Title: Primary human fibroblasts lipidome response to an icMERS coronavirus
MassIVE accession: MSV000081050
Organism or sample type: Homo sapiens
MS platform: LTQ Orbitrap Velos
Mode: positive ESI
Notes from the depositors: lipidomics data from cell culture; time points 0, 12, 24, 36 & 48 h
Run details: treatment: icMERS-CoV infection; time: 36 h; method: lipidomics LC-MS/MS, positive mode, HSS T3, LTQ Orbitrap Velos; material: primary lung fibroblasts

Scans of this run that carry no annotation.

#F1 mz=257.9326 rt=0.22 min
peakList = {
    241.0040: 100.0,
    240.2683: 83.6,
    200.1732: 34.7,
    64.8898: 21.6,
    132.0552: 20.8,
    217.0152: 20.5,
    162.8982: 20.0,
    184.0284: 19.4,
    70.9302: 17.2,
    110.9815: 16.3,
    175.0805: 15.9
}

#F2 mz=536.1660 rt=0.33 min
peakList = {
    299.0618: 100.0,
    281.0509: 84.7,
    415.0365: 52.9,
    149.0448: 51.9,
    341.0200: 19.7,
    344.9777: 16.0,
    359.0260: 15.2,
    221.0844: 13.6,
    167.0563: 10.7,
    326.9665: 8.7,
    483.7893: 6.7,
    274.0066: 6.7,
    355.0740: 6.6,
    350.1410: 6.6
}

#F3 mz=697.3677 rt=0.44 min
peakList = {
    680.3089: 100.0,
    323.3482: 92.5,
    340.0457: 41.9,
    631.2785: 35.7,
    627.1655: 29.5,
    454.1695: 27.5,
    267.1605: 21.8,
    679.6686: 19.7,
    507.2122: 17.3,
    678.8741: 16.4,
    309.1599: 14.6,
    524.2992: 12.3,
    584.2840: 11.8,
    617.7211: 9.6
}

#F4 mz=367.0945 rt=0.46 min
peakList = {
    309.1660: 100.0,
    340.0682: 61.7,
    349.3167: 31.1,
    238.0648: 18.5,
    308.2458: 14.9,
    279.2715: 12.7,
    307.3057: 12.3,
    323.0614: 11.4,
    277.2184: 10.7,
    355.8021: 9.7,
    223.2395: 7.6,
    252.9458: 7.4,
    106.9345: 6.8,
    325.8563: 6.1
}

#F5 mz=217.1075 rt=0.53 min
peakList = {
    173.0482: 100.0,
    199.1665: 87.7,
    155.1178: 31.6,
    157.0036: 25.0,
    83.0442: 19.0,
    129.0824: 14.2,
    147.0161: 12.8,
    193.8546: 10.2,
    130.1294: 7.0,
    213.2245: 5.9
}

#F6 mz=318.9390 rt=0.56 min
peakList = {
    300.9138: 100.0,
    274.9176: 26.1,
    259.0163: 19.6,
    301.8916: 15.3,
    185.1178: 9.9,
    209.0400: 8.6,
    227.0419: 8.3,
    227.9812: 7.3,
    183.1134: 6.5,
    291.2373: 6.0,
    235.1032: 5.7,
    265.2802: 5.3,
    279.0926: 5.0,
    207.1208: 4.8
}

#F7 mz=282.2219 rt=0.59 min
peakList = {
    264.2553: 100.0,
    265.1773: 52.5,
    239.8169: 30.8,
    165.0560: 29.9,
    219.2185: 22.7,
    236.1951: 21.8,
    223.1679: 19.5,
    169.1044: 16.8,
    242.2492: 14.0,
    226.2729: 9.7,
    238.0244: 7.9,
    212.1401: 7.7,
    167.0426: 6.2
}

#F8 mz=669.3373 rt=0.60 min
peakList = {
    652.2906: 100.0,
    651.2099: 58.4,
    595.5773: 31.8,
    277.2395: 30.5,
    663.2420: 30.4,
    295.2921: 30.3,
    609.1593: 28.0,
    339.9719: 26.4,
    640.2662: 23.0,
    633.1354: 22.7,
    458.0500: 20.1,
    625.0031: 20.1,
    558.3631: 19.0,
    278.2598: 16.8
}

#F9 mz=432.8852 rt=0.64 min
peakList = {
    415.2883: 100.0,
    320.8534: 59.0,
    322.9298: 44.9,
    210.9313: 21.0,
    372.9713: 18.2,
    342.9838: 15.2,
    387.2636: 14.8,
    389.1299: 14.6,
    416.7711: 12.3,
    334.8799: 10.5,
    370.1878: 9.7,
    237.2466: 9.6,
    85.0790: 9.3,
    141.1250: 9.2
}

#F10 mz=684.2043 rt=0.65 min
peakList = {
    429.1233: 100.0,
    355.0559: 29.3,
    614.5237: 13.6,
    428.2447: 12.5,
    341.1502: 11.6,
    666.0366: 10.1,
    343.0571: 7.3,
    667.1024: 6.0,
    624.8152: 5.6,
    599.1057: 4.9,
    371.1138: 4.8,
    285.0231: 4.8,
    568.0357: 3.9,
    651.1268: 3.8
}

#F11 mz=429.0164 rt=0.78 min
peakList = {
    318.9385: 100.0,
    341.0747: 87.4,
    359.1499: 37.5,
    270.2418: 27.5,
    410.4824: 25.0,
    371.0537: 20.3,
    408.9879: 19.3,
    344.4012: 18.6,
    413.1202: 15.5,
    402.1200: 14.7,
    411.1775: 14.7,
    342.1607: 14.4,
    268.0812: 12.0,
    208.9244: 11.2
}

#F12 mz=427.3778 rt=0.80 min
peakList = {
    269.1267: 100.0,
    287.1862: 27.8,
    185.1634: 17.5,
    409.0666: 14.8,
    128.9613: 10.9,
    111.0325: 9.2,
    255.2352: 7.9,
    285.2934: 5.9,
    203.1230: 5.4,
    343.0012: 5.1,
    328.4092: 5.0,
    295.0447: 4.6,
    297.2885: 3.8,
    405.0514: 3.8
}
